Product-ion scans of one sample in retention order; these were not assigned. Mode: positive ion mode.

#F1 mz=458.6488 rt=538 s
peakList = [(439.246,1.000),(441.236,0.510),(421.261,0.509),(440.245,0.352),(423.310,0.149),(422.298,0.144),(345.261,0.071),(442.240,0.062),(283.139,0.060),(405.251,0.057),(393.247,0.056),(403.169,0.052),(395.209,0.047),(285.154,0.044),(267.155,0.043),(281.054,0.041)]

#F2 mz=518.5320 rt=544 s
peakList = [(184.034,1.000),(500.277,0.740),(501.259,0.241),(185.048,0.068)]

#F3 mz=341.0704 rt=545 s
peakList = [(186.198,1.000),(200.150,0.925),(201.203,0.142),(155.131,0.115),(321.226,0.094),(198.219,0.062),(285.299,0.057),(324.230,0.057),(212.205,0.042),(187.103,0.041)]

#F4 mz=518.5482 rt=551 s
peakList = [(500.259,1.000),(184.038,0.365),(501.278,0.298)]

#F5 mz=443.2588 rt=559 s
peakList = [(425.270,1.000),(423.253,0.502),(424.281,0.242),(426.264,0.236),(405.261,0.088),(407.259,0.080)]

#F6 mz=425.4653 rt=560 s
peakList = [(407.263,1.000),(406.192,0.354),(408.293,0.316),(409.292,0.197),(337.204,0.197),(389.271,0.185),(379.248,0.146),(281.111,0.129),(283.138,0.118),(381.228,0.113),(267.138,0.109),(349.255,0.108),(261.116,0.098),(265.158,0.091),(355.247,0.088),(255.115,0.087),(211.108,0.085),(299.201,0.080),(307.186,0.079),(253.214,0.079),(257.074,0.077),(327.181,0.076),(285.143,0.074),(396.261,0.064),(251.054,0.063),(397.317,0.063),(297.035,0.063),(309.194,0.063)]

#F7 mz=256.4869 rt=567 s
peakList = [(152.085,1.000),(237.135,0.748),(171.178,0.719),(229.147,0.717),(219.147,0.494),(225.021,0.189),(155.113,0.139),(238.261,0.042)]

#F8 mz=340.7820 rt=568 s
peakList = [(155.123,1.000),(186.208,0.446),(156.203,0.063)]

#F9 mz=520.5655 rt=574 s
peakList = [(184.049,1.000),(502.322,0.738),(503.310,0.218),(185.023,0.066)]

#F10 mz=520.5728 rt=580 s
peakList = [(184.039,1.000),(502.295,0.791),(503.320,0.262),(185.077,0.058)]

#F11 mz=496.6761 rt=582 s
peakList = [(478.341,1.000),(479.312,0.335),(236.104,0.124),(480.284,0.043)]

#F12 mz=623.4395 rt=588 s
peakList = [(621.356,1.000),(349.150,0.584),(419.170,0.371),(469.156,0.292),(604.283,0.059),(551.212,0.050),(263.026,0.050),(299.156,0.049),(423.198,0.045),(495.283,0.042)]

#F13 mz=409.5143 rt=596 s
peakList = [(391.233,1.000),(283.132,0.650),(265.113,0.572),(243.112,0.352),(285.165,0.337),(325.147,0.329),(339.224,0.312),(349.259,0.308),(217.106,0.307),(392.282,0.218),(255.146,0.196),(321.157,0.182),(225.086,0.164),(373.313,0.157),(231.159,0.147),(297.135,0.145),(269.128,0.139),(223.115,0.136),(311.133,0.130),(266.161,0.127),(237.084,0.122),(241.088,0.117),(353.165,0.116),(281.211,0.109),(350.254,0.109),(284.150,0.106),(247.142,0.104),(340.162,0.097)]

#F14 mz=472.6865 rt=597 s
peakList = [(454.343,1.000),(455.318,0.280),(236.081,0.103),(456.298,0.053)]

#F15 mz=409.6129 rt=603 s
peakList = [(391.253,1.000),(243.076,0.438),(283.089,0.410),(265.135,0.404),(392.228,0.350),(325.153,0.277),(257.123,0.269),(269.103,0.252),(225.080,0.245),(285.154,0.244),(253.234,0.236),(311.203,0.230),(217.099,0.224),(381.305,0.222),(281.177,0.220),(390.224,0.210),(267.097,0.202),(297.143,0.197),(393.229,0.193),(349.256,0.180),(339.185,0.180),(209.139,0.171),(197.046,0.162),(223.153,0.160),(255.158,0.157),(341.188,0.157),(373.169,0.143),(241.052,0.139)]

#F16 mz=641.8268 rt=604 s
peakList = [(624.434,1.000),(625.401,0.314),(622.285,0.179),(623.245,0.166),(555.259,0.047),(599.216,0.041),(604.134,0.041)]

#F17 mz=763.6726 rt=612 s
peakList = [(719.271,1.000),(691.233,0.387),(720.305,0.359),(692.256,0.201),(545.195,0.140),(491.171,0.116),(617.232,0.113),(465.191,0.107),(423.137,0.103),(665.189,0.084),(424.223,0.078),(441.181,0.071),(721.234,0.066),(519.192,0.066),(564.161,0.052),(635.169,0.050),(618.196,0.048),(576.394,0.045)]

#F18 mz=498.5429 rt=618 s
peakList = [(480.353,1.000),(481.328,0.368),(236.117,0.101),(482.325,0.048)]

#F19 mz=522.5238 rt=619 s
peakList = [(504.281,1.000),(184.022,0.820),(505.297,0.295),(185.010,0.091),(506.323,0.071),(434.252,0.060)]

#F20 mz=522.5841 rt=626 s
peakList = [(504.340,1.000),(184.033,0.297),(505.309,0.274)]

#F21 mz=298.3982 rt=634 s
peakList = [(280.225,1.000),(279.114,0.910),(279.296,0.638),(278.143,0.500),(253.147,0.398),(243.053,0.358),(268.233,0.325),(155.990,0.325),(254.136,0.309),(158.194,0.296),(217.970,0.268),(105.053,0.208),(203.209,0.183),(212.053,0.182),(113.093,0.181),(169.022,0.157),(226.022,0.146),(168.115,0.144),(123.082,0.123),(151.084,0.122),(245.209,0.099),(282.240,0.096),(183.084,0.091),(155.053,0.090),(181.022,0.080)]

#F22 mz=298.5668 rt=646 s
peakList = [(279.162,1.000),(183.101,0.563),(280.257,0.532),(133.022,0.448),(261.307,0.307),(244.116,0.284),(269.335,0.262),(278.896,0.218),(261.084,0.197),(268.052,0.173),(162.959,0.118),(142.114,0.114),(219.053,0.087),(195.052,0.083),(161.208,0.043)]

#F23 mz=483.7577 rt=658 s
peakList = [(439.293,1.000),(217.085,0.525),(465.263,0.445),(251.115,0.364),(353.197,0.344),(440.345,0.336),(421.322,0.308),(371.154,0.204),(138.997,0.131),(163.001,0.127),(467.292,0.119),(277.223,0.109),(335.080,0.089),(307.124,0.087),(441.223,0.086),(372.173,0.082),(422.048,0.082),(422.288,0.078),(466.231,0.076),(448.224,0.059),(464.254,0.059),(233.175,0.052),(283.194,0.051),(443.077,0.046),(355.067,0.044)]

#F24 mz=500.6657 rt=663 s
peakList = [(482.369,1.000),(483.337,0.291),(236.126,0.140),(484.347,0.050)]

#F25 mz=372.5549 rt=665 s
peakList = [(353.257,1.000),(120.101,0.265),(355.170,0.255),(311.191,0.218),(149.064,0.216),(259.037,0.209),(268.167,0.201),(272.116,0.200),(335.228,0.175),(354.037,0.170),(329.359,0.133),(300.227,0.130),(226.959,0.129),(368.340,0.126),(133.178,0.119),(121.163,0.093),(327.092,0.081),(344.310,0.075),(303.210,0.071),(228.022,0.069),(313.991,0.068),(317.178,0.066),(157.147,0.064),(338.084,0.063),(343.365,0.063),(370.085,0.062),(354.210,0.061),(301.026,0.059)]

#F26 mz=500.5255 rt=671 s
peakList = [(482.360,1.000),(483.318,0.318),(481.338,0.133),(484.296,0.059),(236.173,0.057)]

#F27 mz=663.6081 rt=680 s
peakList = [(543.279,1.000),(607.347,0.532),(551.321,0.505),(544.338,0.388),(552.302,0.312),(644.271,0.265),(549.280,0.231),(543.442,0.219),(646.378,0.211),(336.170,0.209),(647.364,0.193),(495.237,0.191),(645.307,0.171),(341.117,0.134),(395.239,0.116),(535.378,0.111),(629.316,0.109),(536.289,0.108),(618.308,0.102),(620.646,0.095),(483.069,0.094),(439.371,0.091),(655.290,0.089),(600.996,0.088),(473.209,0.088),(605.293,0.088),(454.460,0.081),(496.170,0.081)]

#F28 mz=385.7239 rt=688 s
peakList = [(366.311,1.000),(324.248,0.632),(368.308,0.522),(367.192,0.508),(342.424,0.482),(328.166,0.461),(310.375,0.457),(245.062,0.305),(313.130,0.285),(298.040,0.277),(329.335,0.264),(340.207,0.229),(256.086,0.225),(213.144,0.212),(262.085,0.201),(258.834,0.195),(175.022,0.194),(327.022,0.183),(158.022,0.178),(311.157,0.174),(314.090,0.167),(296.147,0.162),(266.921,0.160),(339.188,0.158),(325.402,0.152),(349.057,0.149),(338.067,0.142),(325.170,0.140)]

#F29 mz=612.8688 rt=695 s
peakList = [(500.375,1.000),(482.407,0.360),(501.347,0.245),(483.377,0.118),(415.217,0.103)]

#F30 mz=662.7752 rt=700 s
peakList = [(549.252,1.000),(336.161,0.757),(449.261,0.285),(551.298,0.249),(550.260,0.179),(337.163,0.133),(607.291,0.130),(218.048,0.126),(643.398,0.117),(627.316,0.114),(495.284,0.101),(644.296,0.094),(552.287,0.076),(496.234,0.071),(652.773,0.068),(354.081,0.066),(625.329,0.065),(646.325,0.065),(543.386,0.064),(467.361,0.057),(544.327,0.055),(525.084,0.046),(450.231,0.042),(517.117,0.041),(301.090,0.040)]

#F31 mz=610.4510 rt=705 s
peakList = [(332.100,1.000),(330.096,0.257),(333.101,0.239),(331.168,0.052),(312.105,0.042)]

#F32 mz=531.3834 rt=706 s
peakList = [(513.397,1.000),(512.319,0.911),(411.236,0.894),(514.315,0.474),(428.155,0.423),(504.239,0.377),(498.258,0.336),(484.229,0.329),(470.363,0.307),(351.198,0.303),(445.141,0.301),(427.295,0.286),(407.235,0.284),(429.176,0.258),(430.234,0.256),(345.147,0.255),(368.329,0.246),(515.385,0.213),(473.276,0.212),(515.157,0.208),(503.212,0.204),(477.243,0.202),(415.177,0.200),(511.368,0.199),(400.098,0.191),(218.027,0.190),(290.054,0.190),(418.264,0.190)]

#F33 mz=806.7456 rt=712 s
peakList = [(645.269,1.000),(384.155,0.877),(545.173,0.347),(646.247,0.272),(385.186,0.231),(546.193,0.112),(266.105,0.084),(647.263,0.062)]

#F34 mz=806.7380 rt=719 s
peakList = [(645.232,1.000),(384.138,0.802),(545.223,0.315),(646.245,0.302),(385.172,0.185),(266.086,0.090),(546.201,0.083),(647.350,0.055),(788.380,0.046)]

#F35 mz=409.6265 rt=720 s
peakList = [(267.131,1.000),(268.126,0.326),(391.294,0.207),(213.079,0.075),(249.202,0.070),(269.120,0.060),(392.301,0.045),(207.163,0.044),(155.115,0.041),(295.162,0.040)]

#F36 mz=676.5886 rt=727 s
peakList = [(563.281,1.000),(336.125,0.879),(350.175,0.511),(549.212,0.397),(463.221,0.378),(564.306,0.244),(449.238,0.189),(218.055,0.164),(337.136,0.141),(351.131,0.118),(354.167,0.080),(464.186,0.067),(232.039,0.061),(481.227,0.060),(550.311,0.052),(565.289,0.049)]

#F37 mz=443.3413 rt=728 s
peakList = [(425.276,1.000),(186.136,0.962),(423.328,0.373),(426.282,0.359),(424.263,0.353),(300.289,0.257),(188.086,0.254),(301.263,0.166),(407.245,0.135),(397.160,0.133),(187.101,0.126),(333.157,0.126),(427.306,0.114),(189.164,0.106),(408.262,0.098),(217.183,0.088),(282.278,0.087),(424.926,0.085),(283.327,0.084),(385.101,0.083),(200.194,0.074),(398.288,0.072),(250.955,0.067),(267.164,0.065),(239.196,0.064),(275.239,0.063),(343.164,0.063),(312.235,0.062)]

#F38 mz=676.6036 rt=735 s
peakList = [(336.159,1.000),(563.309,0.720),(350.147,0.462),(657.341,0.364),(481.198,0.361),(658.279,0.312),(463.218,0.291),(659.430,0.281),(549.273,0.208),(564.414,0.186),(394.243,0.181),(656.320,0.177),(337.128,0.156),(659.179,0.155),(639.366,0.151),(461.307,0.151),(550.255,0.145),(354.125,0.133),(449.178,0.130),(641.326,0.124),(351.061,0.122),(674.419,0.119),(569.023,0.114),(396.250,0.111),(640.994,0.111),(658.507,0.110),(630.122,0.103),(399.119,0.101)]

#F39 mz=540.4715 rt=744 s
peakList = [(415.208,1.000),(400.244,0.424),(416.200,0.397),(278.148,0.236),(361.144,0.189),(327.171,0.146),(324.143,0.124),(401.283,0.102),(325.205,0.073),(494.448,0.073),(251.216,0.072),(270.120,0.068),(495.328,0.063),(523.269,0.056),(522.381,0.052),(522.952,0.051),(362.198,0.047),(345.900,0.046),(525.296,0.045),(376.320,0.044),(465.303,0.044),(195.039,0.043),(360.242,0.040)]

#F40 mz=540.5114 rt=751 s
peakList = [(523.345,1.000),(524.319,0.212),(415.238,0.173),(327.168,0.122),(400.239,0.084),(278.144,0.061),(361.186,0.056),(521.273,0.056),(416.213,0.051),(522.206,0.045),(285.231,0.041)]

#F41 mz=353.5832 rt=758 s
peakList = [(336.278,1.000),(334.057,0.969),(339.110,0.502),(335.175,0.471),(317.172,0.449),(212.928,0.324),(125.116,0.282),(263.022,0.239),(308.303,0.239),(214.943,0.238),(259.028,0.220),(337.084,0.205),(168.994,0.188),(265.959,0.174),(320.053,0.160),(169.215,0.151),(153.022,0.143),(311.274,0.125),(326.210,0.120),(137.084,0.117),(167.053,0.114),(340.053,0.114)]

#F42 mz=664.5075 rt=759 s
peakList = [(607.342,1.000),(662.455,0.625),(551.268,0.561),(334.125,0.401),(651.969,0.394),(549.264,0.380),(608.348,0.314),(552.325,0.271),(495.260,0.227),(651.545,0.218),(645.363,0.196),(335.159,0.196),(651.092,0.188),(563.715,0.165),(543.400,0.162),(336.170,0.156),(646.513,0.140),(449.229,0.122),(652.842,0.114),(371.330,0.114),(278.262,0.107),(647.346,0.105),(553.208,0.104),(544.420,0.104),(627.366,0.101),(562.787,0.100),(629.328,0.093),(648.301,0.091)]

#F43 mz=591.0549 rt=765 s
peakList = [(411.385,1.000),(412.318,0.287),(429.385,0.183),(553.338,0.079)]

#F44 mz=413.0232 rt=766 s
peakList = [(393.313,1.000),(396.439,0.562),(394.381,0.542),(157.119,0.430),(395.344,0.381),(240.216,0.258),(143.096,0.153),(239.194,0.153),(163.158,0.132),(173.078,0.126),(159.052,0.120),(212.244,0.115),(253.159,0.113),(175.141,0.106),(301.083,0.104),(378.294,0.099),(271.154,0.098),(168.162,0.097),(135.108,0.095),(225.151,0.091),(201.079,0.090),(133.086,0.088),(211.066,0.086),(221.123,0.086),(213.193,0.086),(357.237,0.081),(352.274,0.079),(241.107,0.077)]

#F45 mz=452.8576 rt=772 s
peakList = [(312.341,1.000),(310.326,0.122),(184.205,0.060)]

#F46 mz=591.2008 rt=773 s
peakList = [(411.316,1.000),(553.361,0.591),(412.329,0.252),(554.399,0.243),(429.315,0.123),(589.326,0.122),(573.344,0.082),(571.450,0.060),(572.365,0.059),(334.133,0.045)]

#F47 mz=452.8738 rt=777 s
peakList = [(312.339,1.000),(309.145,0.143),(413.205,0.143),(411.180,0.136),(310.370,0.095),(325.146,0.090),(184.191,0.068),(172.198,0.066),(295.148,0.062),(431.837,0.056),(433.162,0.044)]

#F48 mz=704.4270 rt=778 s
peakList = [(364.175,1.000),(591.318,0.896),(350.179,0.511),(577.253,0.467),(477.229,0.359),(647.421,0.252),(592.350,0.228),(365.174,0.227),(667.447,0.220),(232.101,0.165),(478.305,0.142),(648.392,0.141),(666.381,0.125),(578.303,0.110),(668.336,0.109),(351.215,0.093),(669.420,0.089),(447.310,0.085),(631.342,0.084),(684.343,0.080),(685.457,0.075),(646.279,0.070),(670.383,0.065),(686.186,0.063),(687.530,0.060),(448.386,0.055),(573.377,0.054),(686.421,0.051)]

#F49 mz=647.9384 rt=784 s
peakList = [(611.404,1.000),(612.370,0.346),(441.259,0.239),(592.340,0.128),(591.310,0.124),(442.229,0.122),(383.423,0.090),(385.168,0.082),(613.344,0.080),(425.657,0.073),(329.171,0.071),(511.326,0.065),(628.480,0.063),(551.399,0.053),(615.012,0.052),(489.423,0.052),(485.302,0.047),(609.166,0.045),(347.101,0.045),(291.157,0.044),(209.992,0.042)]

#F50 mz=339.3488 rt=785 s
peakList = [(321.278,1.000),(303.317,0.322),(322.296,0.139),(269.210,0.097),(213.123,0.084),(241.142,0.074),(227.150,0.074),(209.136,0.054),(255.152,0.049),(171.136,0.049),(304.290,0.046),(163.156,0.043),(167.039,0.040)]

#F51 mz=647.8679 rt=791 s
peakList = [(611.381,1.000),(441.264,0.382),(591.311,0.366),(612.418,0.222),(385.201,0.160),(613.371,0.121),(606.367,0.105),(592.325,0.102),(329.093,0.091),(234.920,0.082),(630.432,0.068),(479.258,0.061),(291.088,0.060),(442.311,0.060),(628.336,0.060),(629.274,0.057),(535.255,0.056),(631.456,0.051),(562.644,0.047),(553.498,0.045),(639.334,0.043),(604.259,0.041),(475.261,0.040)]

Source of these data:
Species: Fungi
Acquired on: amaZon X
Preparation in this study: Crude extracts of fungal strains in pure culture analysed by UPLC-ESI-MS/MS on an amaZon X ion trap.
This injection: method: UPLC-ESI-MS/MS, amaZon X; material: crude extract of pure fungal culture; setting: root endosphere isolate
Title: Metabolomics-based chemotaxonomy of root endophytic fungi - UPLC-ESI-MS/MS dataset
